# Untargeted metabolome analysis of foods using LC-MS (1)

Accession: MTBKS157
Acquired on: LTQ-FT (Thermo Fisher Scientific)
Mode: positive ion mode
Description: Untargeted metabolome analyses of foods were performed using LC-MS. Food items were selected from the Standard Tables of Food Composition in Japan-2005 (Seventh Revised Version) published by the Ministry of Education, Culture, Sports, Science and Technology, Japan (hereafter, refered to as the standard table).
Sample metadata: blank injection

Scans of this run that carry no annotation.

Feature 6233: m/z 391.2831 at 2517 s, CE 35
{"mzs": [148.944,279.895,166.904,311.186,374.910,150.016,167.845,278.726,260.245,289.110,202.976,357.129,235.064,348.420,217.169], "intensities": [100,64,29,26,22,22,14,12,12,7,7,5,4,3,3]}

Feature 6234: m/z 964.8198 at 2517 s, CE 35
{"mzs": [795.535,838.945,794.520,861.706], "intensities": [100,60,20,10]}

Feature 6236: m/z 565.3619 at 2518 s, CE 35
{"mzs": [547.296,548.428,265.922,485.320,530.208,519.021], "intensities": [100,72,9,4,4,3]}

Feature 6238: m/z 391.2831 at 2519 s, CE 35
{"mzs": [279.924,149.017,278.986,149.960,261.978,285.332,166.822,343.086,374.928,293.282,325.182,237.214,297.090,255.133,351.037,249.872,245.230,329.284,356.038,346.157,227.020,374.156,212.950], "intensities": [100,69,57,36,31,23,21,19,14,12,12,8,7,6,6,5,5,5,5,5,4,4,3]}

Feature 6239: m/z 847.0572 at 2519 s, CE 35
{"mzs": [828.975,775.975,777.008,811.772,766.146,708.914,241.244], "intensities": [100,70,68,67,46,26,14]}

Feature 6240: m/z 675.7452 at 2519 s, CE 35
{"mzs": [636.686,619.878,619.085,561.411,658.756,601.275,617.102], "intensities": [100,44,44,24,13,10,6]}

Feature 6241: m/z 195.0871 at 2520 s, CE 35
{"mzs": [137.939,163.121,177.096,154.050], "intensities": [100,25,21,8]}

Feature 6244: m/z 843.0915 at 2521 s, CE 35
{"mzs": [712.955,707.653], "intensities": [100,88]}

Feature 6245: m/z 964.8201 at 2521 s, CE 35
{"mzs": [878.456,498.867,823.954,909.325,869.896,855.426,955.455,904.182], "intensities": [100,96,79,59,57,52,31,10]}

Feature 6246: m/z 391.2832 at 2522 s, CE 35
{"mzs": [148.944,280.112,383.044,150.022,269.867,260.951,346.181,311.351,357.075,168.019,260.071,269.014,154.970,355.945,343.084,178.965,364.125], "intensities": [100,52,24,21,19,16,11,11,11,10,8,7,7,7,7,4,3]}

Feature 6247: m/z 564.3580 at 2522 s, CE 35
{"mzs": [547.403,548.255,459.335,354.167,556.831,423.333,221.032], "intensities": [100,55,6,5,5,4,4]}

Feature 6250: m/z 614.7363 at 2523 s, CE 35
{"mzs": [595.978,533.317,453.018,579.145,168.208,568.827], "intensities": [100,65,64,30,29,18]}

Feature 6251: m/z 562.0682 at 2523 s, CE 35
{"mzs": [543.256,455.126,520.648,397.860,474.142,526.241,497.073,507.002,500.765,552.778], "intensities": [100,85,56,43,36,35,31,26,18,9]}

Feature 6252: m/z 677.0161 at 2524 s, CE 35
{"mzs": [662.368,595.607,551.057,658.895,658.290,632.111], "intensities": [100,85,27,25,16,14]}

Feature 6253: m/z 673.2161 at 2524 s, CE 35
{"mzs": [637.205,655.572,617.184], "intensities": [100,76,46]}

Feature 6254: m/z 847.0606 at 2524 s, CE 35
{"mzs": [829.761,838.267,418.217,501.051,738.934,281.290,800.487,596.795], "intensities": [100,100,80,61,38,31,25,10]}

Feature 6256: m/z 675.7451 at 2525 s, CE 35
{"mzs": [640.931,588.427,639.230,657.867,602.568,573.219,637.065,620.081,569.431,634.931,632.876,618.100], "intensities": [100,100,96,52,37,31,24,15,13,13,11,7]}

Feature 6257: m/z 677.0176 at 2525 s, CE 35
{"mzs": [658.777], "intensities": [100]}

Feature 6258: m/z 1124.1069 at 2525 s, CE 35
{"mzs": [880.054,891.309,401.472,992.030,418.737], "intensities": [100,86,64,60,17]}

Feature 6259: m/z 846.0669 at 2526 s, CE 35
{"mzs": [783.113,264.784,610.495,477.049,821.720,268.896,437.931], "intensities": [100,68,60,52,45,20,10]}

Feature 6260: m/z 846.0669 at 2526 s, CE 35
{"mzs": [545.402], "intensities": [100]}

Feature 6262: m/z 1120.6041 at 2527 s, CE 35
{"mzs": [1032.658,986.594,989.807], "intensities": [100,87,51]}

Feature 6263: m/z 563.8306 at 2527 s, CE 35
{"mzs": [547.341,554.926,457.397,554.289,516.989,482.230,277.885,529.154,546.006,265.032], "intensities": [100,27,20,18,18,16,14,8,8,4]}

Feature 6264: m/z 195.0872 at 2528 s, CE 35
{"mzs": [138.040,177.098,153.885,133.001,186.102,151.032,148.948,166.992,135.017,174.040], "intensities": [100,14,7,7,6,5,5,4,3,3]}

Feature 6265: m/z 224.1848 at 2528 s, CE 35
{"mzs": [182.946,207.089,200.825,205.902], "intensities": [100,57,11,4]}

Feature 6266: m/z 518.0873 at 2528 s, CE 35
{"mzs": [500.063,472.800,482.146,396.703,492.006,476.908,455.334,448.390,384.219], "intensities": [100,48,45,38,35,29,18,16,11]}

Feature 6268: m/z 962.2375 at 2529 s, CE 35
{"mzs": [941.932,923.800], "intensities": [100,72]}

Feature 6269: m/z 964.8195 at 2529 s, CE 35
{"mzs": [955.414,573.245,921.849,689.471,947.112], "intensities": [100,33,21,10,9]}

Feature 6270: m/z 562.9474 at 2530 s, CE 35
{"mzs": [519.227,339.691,544.196,467.159], "intensities": [100,84,79,75]}

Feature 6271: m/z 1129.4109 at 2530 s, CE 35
{"mzs": [821.297,654.599], "intensities": [100,20]}
